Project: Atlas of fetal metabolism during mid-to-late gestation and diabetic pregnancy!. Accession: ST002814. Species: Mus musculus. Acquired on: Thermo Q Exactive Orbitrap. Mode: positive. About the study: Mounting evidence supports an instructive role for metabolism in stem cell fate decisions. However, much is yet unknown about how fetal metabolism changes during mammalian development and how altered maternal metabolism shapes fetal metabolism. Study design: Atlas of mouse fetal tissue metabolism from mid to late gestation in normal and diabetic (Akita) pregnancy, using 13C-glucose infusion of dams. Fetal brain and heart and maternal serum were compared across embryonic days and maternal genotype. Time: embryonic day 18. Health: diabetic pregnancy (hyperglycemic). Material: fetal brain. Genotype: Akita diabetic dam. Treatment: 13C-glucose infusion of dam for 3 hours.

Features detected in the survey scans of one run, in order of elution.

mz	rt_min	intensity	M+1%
230.1744	16.80	3.6e3	-
212.1776	16.86	6.5e4	6
274.9933	16.86	3.4e4	-
205.1181	16.86	4.7e3	-
161.0498	16.86	4.7e3	-
102.0132	16.91	7.7e3	-
180.0025	16.91	6.7e3	-
116.0020	16.97	4.2e3	-
212.0635	17.03	3.1e4	-
274.9432	17.03	1.8e4	-
212.0555	17.03	9.1e3	-
538.8382	17.03	7.7e3	-
376.9369	17.03	4.8e3	-
172.1096	17.03	4.5e3	-
204.1594	17.03	4.2e3	-
160.1078	17.03	4.2e3	-
212.0099	17.09	3.0e4	-
222.9651	17.09	6.9e3	-
288.2523	17.14	4.1e3	-
438.8393	17.20	1.0e4	-
156.0024	17.20	7.2e3	-
171.0885	17.20	5.0e3	-
226.1071	17.20	5.0e3	-
476.8509	17.20	4.5e3	-
298.9591	17.20	4.1e3	-
273.9594	17.25	5.5e4	-
212.1737	17.25	3.0e4	-
196.9666	17.25	9.5e3	-
356.0049	17.25	5.4e3	-
316.9904	17.25	5.0e3	-
143.0700	17.25	4.4e3	-
138.0660	17.25	4.2e3	-
212.0746	17.31	9.4e3	-
321.9122	17.31	5.3e3	-
271.2260	17.31	4.5e3	-
275.9561	17.31	4.4e3	-
104.0593	17.31	4.1e3	-
72.0814	17.37	3.5e4	-
374.9023	17.37	3.3e4	17
418.8921	17.37	2.9e4	21
126.0525	17.37	1.9e4	-
100.0396	17.37	4.9e3	-
169.0856	17.37	4.3e3	-
104.0823	17.37	4.3e3	-
268.1032	17.37	4.2e3	-
92.0710	17.37	3.8e3	-
282.9244	17.37	3.7e3	-
89.1077	17.43	1.5e5	5
212.1210	17.43	6.5e3	-
142.1225	17.43	5.3e3	-
462.8815	17.43	5.0e3	-
222.9208	17.43	4.7e3	-
242.9070	17.43	4.3e3	-
200.2008	17.43	4.3e3	-
338.8936	17.43	4.1e3	-
161.9984	17.43	4.0e3	-
219.9824	17.49	3.3e4	-
212.0525	17.49	1.4e4	-
359.9210	17.49	6.3e3	-
212.0690	17.49	5.3e3	-
212.1254	17.54	3.5e4	-
212.1379	17.54	1.3e4	-
536.8618	17.54	7.7e3	-
180.9037	17.54	4.3e3	-
286.2005	17.54	3.7e3	-
73.0653	17.54	3.6e3	-
296.9253	17.60	3.2e4	-
378.8734	17.60	1.0e4	-
246.9224	17.60	4.3e3	-
195.9825	17.66	3.1e4	-
178.9684	17.66	9.0e3	-
266.9140	17.66	7.3e3	-
215.9730	17.66	6.8e3	-
200.9504	17.66	4.9e3	-
122.9698	17.66	4.5e3	-
212.1290	17.72	4.9e4	-
203.9554	17.72	3.2e4	-
340.9147	17.72	2.7e4	-
462.8567	17.72	9.1e3	-
458.8848	17.72	8.8e3	-
218.8950	17.72	8.6e3	-
118.1205	17.72	8.1e3	-
222.9459	17.72	7.4e3	-
139.0292	17.72	6.5e3	-
278.9271	17.72	5.7e3	-
240.9180	17.72	5.4e3	-
544.8026	17.72	5.0e3	-
188.0267	17.72	3.8e3	-
103.0868	17.72	3.7e3	-
256.0583	17.77	3.5e4	-
162.9288	17.77	3.4e4	-
120.9723	17.77	3.1e4	-
136.9496	17.77	1.8e4	-
422.8632	17.77	1.8e4	-
384.9043	17.77	8.2e3	-
153.0504	17.77	4.3e3	-
202.9213	17.83	7.3e4	-
186.9437	17.83	6.0e4	12
164.9298	17.83	3.7e4	-
212.0104	17.83	3.4e4	-
218.9482	17.83	3.1e4	-
362.8966	17.83	2.3e4	-
406.8864	17.83	1.9e4	-
524.8560	17.83	1.3e4	-
340.0404	17.83	1.1e4	-
306.9274	17.83	1.0e4	-
528.8279	17.83	9.2e3	-
608.8379	17.83	6.1e3	-
280.9106	17.83	6.0e3	-
198.9614	17.83	5.3e3	-
144.1381	17.83	4.5e3	-
232.1175	17.83	4.1e3	-
226.9359	17.89	5.0e4	13
268.8926	17.89	4.4e4	-
186.9116	17.89	1.9e4	-
296.0506	17.89	1.6e4	-
362.0219	17.89	1.4e4	-
328.9091	17.89	1.2e4	-
262.9374	17.89	1.1e4	-
284.9194	17.89	1.1e4	-
450.8498	17.89	8.3e3	-
490.8688	17.89	7.4e3	-
204.9223	17.89	7.1e3	-
384.8788	17.89	7.0e3	-
266.9218	17.89	5.6e3	-
264.9329	17.89	5.6e3	-
138.0703	17.89	4.9e3	-
294.9049	17.89	4.6e3	-
206.9430	17.94	4.2e4	-
292.9073	17.94	3.4e4	-
250.9324	17.94	2.6e4	-
358.8788	17.94	2.5e4	-
308.8849	17.94	2.3e4	-
398.8717	17.94	2.0e4	-
226.9038	17.94	1.6e4	-
374.8562	17.94	1.6e4	-
414.8485	17.94	1.1e4	-
266.8961	17.94	1.1e4	-
402.0146	17.94	1.0e4	-
306.9011	17.94	8.2e3	-
424.0222	17.94	7.3e3	-
480.8196	17.94	7.3e3	-
168.0434	17.94	5.3e3	-
484.8939	18.00	4.2e4	-
180.9636	18.00	2.7e4	-
312.9063	18.00	2.5e4	-
356.8963	18.00	2.2e4	-
464.8430	18.00	1.6e4	-
286.9273	18.00	1.5e4	-
530.8142	18.00	9.1e3	-
440.8759	18.00	8.2e3	-
546.7920	18.00	7.4e3	-
570.8079	18.00	6.9e3	-
95.0399	18.00	6.3e3	-
139.1115	18.00	5.9e3	-
158.1649	18.06	1.1e5	10
212.1263	18.06	3.1e4	-
378.8782	18.06	1.8e4	-
444.8497	18.06	1.2e4	-
168.9205	18.06	6.7e3	-
173.1362	18.06	6.4e3	-
612.8113	18.06	6.1e3	-
550.8113	18.06	5.8e3	-
484.8421	18.06	5.4e3	-
213.0938	18.11	1.8e4	-
623.8267	18.11	7.9e3	-
506.8497	18.11	7.4e3	-
531.8149	18.11	6.6e3	-
219.0985	18.11	4.7e3	-
446.8450	18.17	6.6e4	-
654.8275	18.17	6.5e4	9
727.8185	18.17	4.1e4	-
508.8453	18.17	3.3e4	-
579.8636	18.17	2.6e4	-
486.8374	18.17	2.3e4	-
559.8544	18.17	1.9e4	-
696.8188	18.17	1.9e4	-
517.8637	18.17	1.2e4	-
664.3474	18.17	1.2e4	57
928.7554	18.17	1.1e4	-
665.8179	18.17	9.9e3	-
748.3298	18.17	8.4e3	-
749.8003	18.17	7.9e3	-
804.7553	18.17	7.7e3	-
591.3560	18.17	7.7e3	-
539.8443	18.17	7.7e3	-
678.7858	18.17	7.3e3	-
604.8064	18.17	7.0e3	-
791.7916	18.17	6.3e3	-
153.1271	18.17	5.1e3	-
716.8276	18.23	1.3e5	12
800.8100	18.23	1.0e5	15
380.8735	18.23	8.0e4	-
570.8454	18.23	7.6e4	-
674.8367	18.23	6.0e4	13
758.8188	18.23	5.5e4	17
968.7747	18.23	4.7e4	17
842.8015	18.23	4.6e4	17
738.8095	18.23	4.4e4	-
705.8366	18.23	4.4e4	-
